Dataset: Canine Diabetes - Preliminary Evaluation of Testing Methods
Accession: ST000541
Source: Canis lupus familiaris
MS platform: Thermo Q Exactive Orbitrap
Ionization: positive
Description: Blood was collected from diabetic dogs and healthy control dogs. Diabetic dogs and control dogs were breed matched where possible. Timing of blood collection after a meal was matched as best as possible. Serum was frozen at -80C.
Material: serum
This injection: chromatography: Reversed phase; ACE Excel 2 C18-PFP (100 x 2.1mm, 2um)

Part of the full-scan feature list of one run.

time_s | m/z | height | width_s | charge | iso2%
523 | 83.5169 | 2.2e5 | 4 | - | -
523 | 363.2368 | 6.7e5 | 3 | 1 | -
523 | 241.1040 | 3.2e5 | 2 | 1 | -
523 | 90.5066 | 1.8e5 | 1 | - | -
523 | 79.0178 | 3.1e5 | 1 | - | -
524 | 169.0856 | 3.2e5 | 3 | 1 | -
524 | 82.0221 | 6.7e5 | 4 | - | -
526 | 89.0597 | 6.2e5 | 3 | 1 | -
526 | 130.5620 | 3.8e5 | 3 | - | -
526 | 171.1012 | 3.2e5 | 3 | 1 | -
526 | 142.1224 | 2.6e5 | 3 | 1 | -
526 | 111.0803 | 2.6e5 | 3 | - | -
526 | 142.5717 | 2.0e5 | 3 | - | -
526 | 142.0699 | 1.4e6 | 3 | - | -
526 | 208.1902 | 4.3e5 | 3 | 1 | -
526 | 121.5567 | 3.0e5 | 3 | - | -
526 | 130.0860 | 2.2e5 | 3 | - | -
526 | 247.0846 | 1.8e5 | 3 | - | -
526 | 144.0385 | 3.2e5 | 2 | - | -
526 | 166.0860 | 2.7e5 | 2 | 1 | -
526 | 83.5168 | 2.1e5 | 1 | - | -
526 | 120.0806 | 1.9e5 | 2 | - | -
526 | 164.5517 | 3.5e5 | 2 | 2 | -
527 | 89.5066 | 1.4e6 | 1 | - | -
527 | 188.1277 | 9.8e5 | 3 | 1 | -
527 | 79.0178 | 3.3e5 | 2 | - | -
527 | 102.0064 | 2.9e5 | 10 | - | -
527 | 90.5067 | 2.1e5 | 5 | - | -
527 | 79.0178 | 3.5e5 | 3 | - | -
529 | 82.0221 | 6.1e5 | 2 | - | -
529 | 111.5367 | 5.4e5 | 214 | - | -
529 | 83.5168 | 2.5e5 | 1 | - | -
529 | 95.0438 | 2.5e5 | 17 | - | -
529 | 82.5371 | 4.3e5 | 7 | - | -
529 | 329.1562 | 3.1e5 | 2 | 1 | -
529 | 90.5067 | 1.9e5 | 1 | - | -
530 | 82.0221 | 5.6e5 | 2 | - | -
531 | 251.1248 | 2.0e5 | 2 | 1 | -
531 | 202.1434 | 1.9e5 | 2 | - | -
532 | 79.0178 | 2.9e5 | 3 | - | -
532 | 233.0915 | 7.9e5 | 2 | 1 | -
532 | 179.0634 | 3.3e5 | 3 | 1 | -
532 | 89.5067 | 1.4e6 | 5 | - | -
532 | 82.0221 | 6.0e5 | 2 | - | -
532 | 90.5067 | 2.1e5 | 4 | - | -
532 | 102.0621 | 2.5e5 | 4 | - | -
532 | 102.0080 | 2.4e5 | 2 | - | -
533 | 245.1378 | 3.1e5 | 2 | 1 | -
533 | 283.0070 | 2.2e5 | 2 | 1 | 92
534 | 82.0221 | 6.2e5 | 3 | - | -
534 | 238.1067 | 3.4e5 | 2 | 1 | -
534 | 89.5067 | 1.4e6 | 4 | - | -
534 | 83.5168 | 2.4e5 | 2 | - | -
535 | 234.1330 | 1.8e5 | 3 | - | -
535 | 217.1065 | 5.4e5 | 3 | 1 | -
535 | 271.1145 | 5.2e5 | 3 | 1 | -
536 | 363.2366 | 1.8e5 | 2 | 1 | -
536 | 253.1767 | 2.1e5 | 2 | - | -
537 | 309.2263 | 2.8e5 | 4 | 1 | -
537 | 285.1302 | 2.3e5 | 3 | 1 | -
537 | 280.1747 | 1.7e5 | 2 | 1 | -
537 | 83.5168 | 2.1e5 | 1 | - | -
537 | 82.0221 | 6.4e5 | 2 | - | -
537 | 82.5371 | 4.5e5 | 7 | - | -
537 | 236.1639 | 3.4e5 | 2 | 1 | -
537 | 331.2082 | 2.8e5 | 4 | 1 | -
537 | 90.5067 | 2.0e5 | 5 | - | -
538 | 83.5168 | 2.2e5 | 2 | - | -
538 | 153.0543 | 3.7e5 | 6 | 1 | -
538 | 102.0063 | 2.8e5 | 6 | - | -
538 | 129.1272 | 2.6e5 | 4 | 1 | -
538 | 89.5067 | 1.3e6 | 3 | - | -
538 | 260.1850 | 2.9e5 | 2 | 1 | -
539 | 79.0178 | 3.2e5 | 3 | - | -
540 | 363.2367 | 2.6e5 | 3 | 1 | -
540 | 141.0907 | 1.8e5 | 77 | - | -
540 | 99.0138 | 2.7e5 | 16 | - | -
540 | 345.2262 | 3.1e5 | 4 | 1 | -
541 | 221.6087 | 4.4e5 | 2 | 2 | -
541 | 79.0178 | 2.8e5 | 1 | - | -
541 | 83.5169 | 2.6e5 | 3 | - | -
541 | 95.0438 | 2.5e5 | 7 | - | -
541 | 89.5066 | 1.4e6 | 3 | - | -
541 | 229.1406 | 3.5e5 | 2 | 1 | -
541 | 224.1849 | 2.8e5 | 2 | 1 | -
541 | 207.1586 | 5.5e5 | 2 | 1 | -
542 | 82.0221 | 6.0e5 | 2 | - | -
542 | 82.5371 | 3.9e5 | 3 | - | -
542 | 252.1586 | 1.9e5 | 2 | 1 | -
542 | 79.0178 | 3.0e5 | 1 | - | -
543 | 329.1562 | 3.2e5 | 2 | 1 | -
543 | 90.5068 | 2.2e5 | 6 | - | -
543 | 380.2633 | 2.0e5 | 2 | 1 | -
543 | 82.0220 | 5.5e5 | 1 | - | -
543 | 133.0884 | 5.7e5 | 3 | 1 | -
543 | 134.0962 | 3.7e5 | 2 | 1 | -
544 | 130.0650 | 3.0e5 | 2 | - | -
544 | 79.0178 | 3.0e5 | 2 | - | -
544 | 109.0416 | 2.6e5 | 147 | - | -
544 | 202.1221 | 1.3e6 | 3 | 1 | -
